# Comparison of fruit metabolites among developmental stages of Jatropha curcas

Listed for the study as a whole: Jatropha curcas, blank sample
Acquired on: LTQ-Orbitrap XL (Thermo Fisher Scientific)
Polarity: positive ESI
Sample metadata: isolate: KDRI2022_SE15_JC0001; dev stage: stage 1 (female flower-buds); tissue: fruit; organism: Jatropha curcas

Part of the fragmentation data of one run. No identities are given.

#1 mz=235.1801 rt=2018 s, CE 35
86.0328/1000
151.0902/10
166.0459/76

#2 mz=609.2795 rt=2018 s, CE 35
195.0794/193
366.2441/139
397.2252/633
398.2072/1000
436.2894/96
437.2179/137
448.2933/779
449.2296/880
577.4207/102
578.2989/319

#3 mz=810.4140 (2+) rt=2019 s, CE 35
666.1006/138
680.0708/524
681.1215/103
722.6204/108
736.6049/1000
737.6036/187
787.8043/107
801.7338/118
1164.4318/216
1165.5161/126

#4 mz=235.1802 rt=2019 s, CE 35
86.0406/1000
87.0317/54
166.0926/72

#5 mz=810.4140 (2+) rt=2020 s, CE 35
679.8510/436
680.5167/575
722.6295/191
736.3763/1000
737.0834/968
788.6157/180
801.9379/573
1065.4653/151
1164.4711/334
1165.4836/189

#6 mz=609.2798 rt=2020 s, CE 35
195.0650/141
366.2457/131
368.0746/105
397.2773/622
398.2384/978
436.1396/92
437.2744/140
448.2339/618
449.2650/1000
578.1439/361

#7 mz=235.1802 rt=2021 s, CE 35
86.0394/1000
87.0880/61
150.9920/11
166.0756/64

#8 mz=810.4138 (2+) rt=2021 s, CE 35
666.0820/206
680.0667/843
722.5928/213
736.2989/1000
736.9135/816
737.5750/336
788.0801/279
801.8788/540
1164.4279/338
1165.4707/242

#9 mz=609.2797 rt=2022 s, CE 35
195.0746/172
366.2729/114
369.2366/96
397.1949/616
398.2573/994
436.2217/96
437.2675/113
448.2437/692
449.2401/1000
578.2586/347

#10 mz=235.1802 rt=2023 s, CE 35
86.0627/1000
87.1656/62
151.1806/13
166.1530/66
167.2397/10

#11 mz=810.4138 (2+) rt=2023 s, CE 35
666.1137/193
680.0579/858
681.0008/172
736.4081/937
737.0511/1000
738.0839/168
788.5919/185
801.8224/449
1164.5659/312
1165.5424/176

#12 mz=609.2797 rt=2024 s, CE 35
195.0743/182
365.2822/100
366.2091/146
369.2385/106
397.2545/713
398.2354/1000
437.2981/148
448.2891/789
449.2306/950
578.3160/419

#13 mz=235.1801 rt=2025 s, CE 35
86.0567/1000
87.0562/61
151.0771/15
166.0797/70

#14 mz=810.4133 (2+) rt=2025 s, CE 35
666.6469/124
679.8104/373
680.5064/406
722.6411/166
736.3090/777
737.0766/1000
788.0652/219
801.7858/361
1164.4955/282
1165.4683/153

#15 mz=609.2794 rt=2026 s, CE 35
195.0710/191
365.2582/98
366.2593/135
368.2396/105
397.1960/622
398.2313/975
437.2982/110
448.1613/749
449.2107/1000
578.2881/358

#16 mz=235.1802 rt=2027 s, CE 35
86.0459/1000
87.0351/58
151.0334/11
166.0520/81

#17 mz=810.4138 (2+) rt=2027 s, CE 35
666.0565/189
680.0779/810
681.0053/183
722.6243/207
736.3894/1000
737.0566/957
788.0803/287
801.9987/483
1164.4438/297
1165.4702/196

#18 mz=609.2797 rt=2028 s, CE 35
195.0792/183
365.2601/102
366.2883/130
369.2668/97
397.2356/636
398.2763/994
436.2932/107
448.2252/652
449.2283/1000
578.3206/349

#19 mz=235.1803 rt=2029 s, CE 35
86.0486/1000
87.0749/51
151.0479/13
166.1490/73

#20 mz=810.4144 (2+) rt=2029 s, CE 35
666.1146/218
679.8845/496
680.6624/426
722.5904/206
736.3494/1000
736.9615/616
737.5853/292
788.1099/260
802.0538/455
1164.4565/317

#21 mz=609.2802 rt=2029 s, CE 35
195.1061/177
366.2445/117
369.1871/100
397.2122/641
398.2645/1000
436.2267/111
437.2188/122
448.2331/696
449.2442/920
578.3230/366

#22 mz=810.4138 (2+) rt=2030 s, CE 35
666.4863/98
680.0563/530
681.0250/123
722.6364/150
736.5700/1000
737.5245/205
787.8224/102
801.9613/130
1164.4143/183
1165.4602/131

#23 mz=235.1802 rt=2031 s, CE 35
86.0155/1000
87.0713/58
151.0520/11
166.0773/61

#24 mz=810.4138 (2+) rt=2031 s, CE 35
679.8453/442
680.4870/529
722.8770/216
736.3825/1000
737.0891/907
787.8104/162
788.4109/136
801.8531/464
1164.4929/315
1165.4855/179

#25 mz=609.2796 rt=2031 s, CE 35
195.0933/146
366.2563/115
369.2186/93
397.2455/552
398.2769/1000
436.0325/111
437.1367/132
448.2092/590
449.2459/961
578.3029/346

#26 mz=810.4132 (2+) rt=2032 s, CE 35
666.1355/138
680.0825/488
681.0853/84
722.5894/118
736.6048/1000
737.5860/152
788.1220/171
802.0450/138
1164.4138/178
1165.5006/113

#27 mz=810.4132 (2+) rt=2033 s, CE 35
666.1164/185
680.0897/813
681.0866/135
736.3626/913
737.1360/1000
788.1088/259
802.0215/363
1065.4840/155
1164.4263/285
1165.5024/161

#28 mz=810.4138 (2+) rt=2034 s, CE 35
679.7889/260
680.4189/221
681.1093/99
722.6190/149
736.5955/1000
737.5021/132
788.0888/154
801.7839/130
1164.4777/179
1165.4590/112

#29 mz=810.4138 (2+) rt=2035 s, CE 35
666.0771/224
680.0825/839
722.5620/214
736.2719/999
737.0634/1000
787.9260/159
788.5646/182
801.8572/500
1164.4604/365
1165.5710/240

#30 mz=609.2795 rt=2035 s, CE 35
195.0637/187
366.3138/138
369.3055/104
397.2715/621
398.2621/988
436.1497/116
437.1552/153
448.2288/732
449.2422/1000
578.2316/329
